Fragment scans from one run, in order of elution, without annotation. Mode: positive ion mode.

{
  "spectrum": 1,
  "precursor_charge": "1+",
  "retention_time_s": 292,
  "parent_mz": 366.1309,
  "peak_list": [[366.1318,100],[90.9765,13],[220.9367,5],[318.3792,4],[218.7434,3],[138.0544,3]]
}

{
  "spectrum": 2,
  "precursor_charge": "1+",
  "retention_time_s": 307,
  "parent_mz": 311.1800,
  "peak_list": [[209.1174,100],[237.1123,74],[255.1220,17],[266.0814,12],[57.0705,7],[293.1739,5],[153.0544,4],[238.1159,4]]
}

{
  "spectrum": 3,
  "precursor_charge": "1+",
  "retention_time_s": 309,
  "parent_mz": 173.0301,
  "peak_list": [[150.0142,100],[122.0192,62],[149.9405,28],[132.0034,17],[90.9032,12],[99.0033,11],[148.9771,10],[131.9298,9]]
}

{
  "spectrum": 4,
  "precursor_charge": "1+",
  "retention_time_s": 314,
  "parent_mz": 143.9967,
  "peak_list": [[79.0180,100],[88.0232,63],[121.9661,48],[84.9598,26],[56.9652,14],[122.0192,13],[70.0128,12],[102.9702,7],[62.9294,7],[103.9555,4]]
}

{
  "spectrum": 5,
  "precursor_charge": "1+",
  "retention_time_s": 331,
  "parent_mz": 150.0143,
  "peak_list": [[87.0041,100],[122.0194,31],[150.0145,29],[113.9638,20],[105.0338,16],[67.9352,15],[126.9716,15],[96.0095,14],[128.0192,13],[131.9743,12]]
}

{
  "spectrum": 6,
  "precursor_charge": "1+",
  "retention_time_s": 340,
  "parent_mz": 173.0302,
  "peak_list": [[150.0143,100],[122.0192,62],[149.9406,32],[132.0036,17],[99.0032,10],[90.9034,9],[131.9298,8],[148.9770,7]]
}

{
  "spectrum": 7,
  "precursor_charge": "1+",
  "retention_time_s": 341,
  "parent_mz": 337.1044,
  "peak_list": [[337.1021,100],[308.0889,1],[287.9548,1],[59.9878,1],[76.0359,1]]
}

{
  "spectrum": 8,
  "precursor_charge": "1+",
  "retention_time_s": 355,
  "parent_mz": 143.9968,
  "peak_list": [[79.0181,100],[88.0232,68],[121.9662,32],[84.9598,18],[70.0129,13],[56.9653,12],[122.0193,8],[62.9295,5],[102.9702,4]]
}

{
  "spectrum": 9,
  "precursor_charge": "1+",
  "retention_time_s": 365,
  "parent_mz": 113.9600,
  "peak_list": [[71.0294,100],[80.0346,31],[72.9374,22],[91.0008,11],[90.9478,11],[99.0060,7],[90.0007,6],[100.0244,4]]
}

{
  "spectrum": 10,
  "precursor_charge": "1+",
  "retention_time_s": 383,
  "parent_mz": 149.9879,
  "peak_list": [[87.0041,100],[113.9636,29],[126.9719,26],[67.9351,22],[122.0194,18],[144.9826,17],[131.9741,16],[140.9513,16],[105.0334,16],[96.0094,15]]
}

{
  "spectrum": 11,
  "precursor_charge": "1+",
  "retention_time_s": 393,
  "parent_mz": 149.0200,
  "peak_list": [[149.0234,100],[105.0335,41],[67.9351,36],[126.9720,33],[140.9512,22],[144.9823,18],[121.0284,13],[95.0310,9],[86.0064,6],[146.9747,5]]
}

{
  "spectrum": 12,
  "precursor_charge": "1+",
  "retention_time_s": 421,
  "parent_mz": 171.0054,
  "peak_list": [[150.0143,100],[122.0192,58],[149.9403,37],[132.0034,22],[90.9032,13],[131.9298,11],[99.0033,11],[155.9745,6],[125.9640,5],[102.9480,5]]
}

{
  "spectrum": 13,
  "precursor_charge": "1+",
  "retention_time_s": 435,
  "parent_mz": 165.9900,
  "peak_list": [[84.9598,100],[102.9702,28],[120.9808,14],[124.0869,10],[143.9969,8],[142.9669,6],[125.9861,4]]
}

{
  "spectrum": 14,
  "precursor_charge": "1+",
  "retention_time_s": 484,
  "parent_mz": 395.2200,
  "peak_list": [[331.1777,100],[189.0057,94],[174.9899,73],[349.1882,72],[173.0105,53],[177.0053,42],[158.9951,35],[313.1666,28],[187.0263,27],[116.9718,26]]
}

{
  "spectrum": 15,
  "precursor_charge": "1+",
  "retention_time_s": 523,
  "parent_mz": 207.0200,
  "peak_list": [[115.9641,100],[133.9747,37],[184.0016,17],[165.1140,8],[165.9911,8],[156.9909,7],[116.9721,6],[84.9599,4]]
}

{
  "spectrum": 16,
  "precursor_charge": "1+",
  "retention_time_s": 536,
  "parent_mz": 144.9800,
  "peak_list": [[121.9662,100],[62.9295,18],[103.9556,10],[144.9822,5]]
}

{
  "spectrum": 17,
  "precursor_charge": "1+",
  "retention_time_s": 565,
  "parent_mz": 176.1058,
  "peak_list": [[136.0874,100],[153.9373,91],[107.9668,86],[148.0872,78],[159.0906,68],[60.0463,52]]
}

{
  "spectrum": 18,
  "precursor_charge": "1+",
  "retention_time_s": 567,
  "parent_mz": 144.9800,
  "peak_list": [[121.9662,100],[62.9295,17],[103.9556,10],[144.9822,5]]
}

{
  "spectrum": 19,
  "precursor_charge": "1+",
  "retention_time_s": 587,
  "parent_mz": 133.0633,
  "peak_list": [[89.0020,100],[98.0071,78],[133.0634,37],[117.9594,24],[92.0368,19],[90.0008,11],[65.0263,9],[99.0056,9],[123.9642,8],[64.9277,7]]
}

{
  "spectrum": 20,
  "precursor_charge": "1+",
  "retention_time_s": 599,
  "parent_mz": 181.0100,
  "peak_list": [[116.9719,100],[139.9878,70],[139.0740,60],[97.0635,35],[140.9951,7],[75.8912,5],[57.0269,5]]
}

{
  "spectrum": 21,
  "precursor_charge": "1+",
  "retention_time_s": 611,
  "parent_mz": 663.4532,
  "peak_list": [[495.2656,100],[439.2029,54],[551.3267,39],[383.1398,36],[57.0704,11],[607.3915,9],[496.2684,8],[136.9906,7],[566.6649,7],[116.9453,6]]
}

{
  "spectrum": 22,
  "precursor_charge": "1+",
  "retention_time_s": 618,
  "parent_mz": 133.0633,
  "peak_list": [[89.0020,100],[133.0633,82],[98.0072,74],[65.0263,25],[92.0365,20],[123.9647,15],[117.9596,11],[90.0007,10],[93.0446,10],[106.0526,9]]
}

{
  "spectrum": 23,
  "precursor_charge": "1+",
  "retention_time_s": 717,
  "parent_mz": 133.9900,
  "peak_list": [[90.0007,100],[99.0059,73],[89.0019,31],[91.0004,30],[100.0057,24],[119.9571,21],[98.0072,20],[101.0110,13],[117.9594,9],[121.9565,6]]
}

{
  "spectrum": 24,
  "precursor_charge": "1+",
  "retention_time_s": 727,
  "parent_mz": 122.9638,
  "peak_list": [[79.0180,100],[88.0231,44],[56.9652,28],[70.0128,16]]
}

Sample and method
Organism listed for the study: Homo sapiens
MS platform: Q Exactive
Preparation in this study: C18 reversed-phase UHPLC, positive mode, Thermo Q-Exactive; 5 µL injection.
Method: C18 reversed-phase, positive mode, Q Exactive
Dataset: SEED - - part 1 Jan 2018
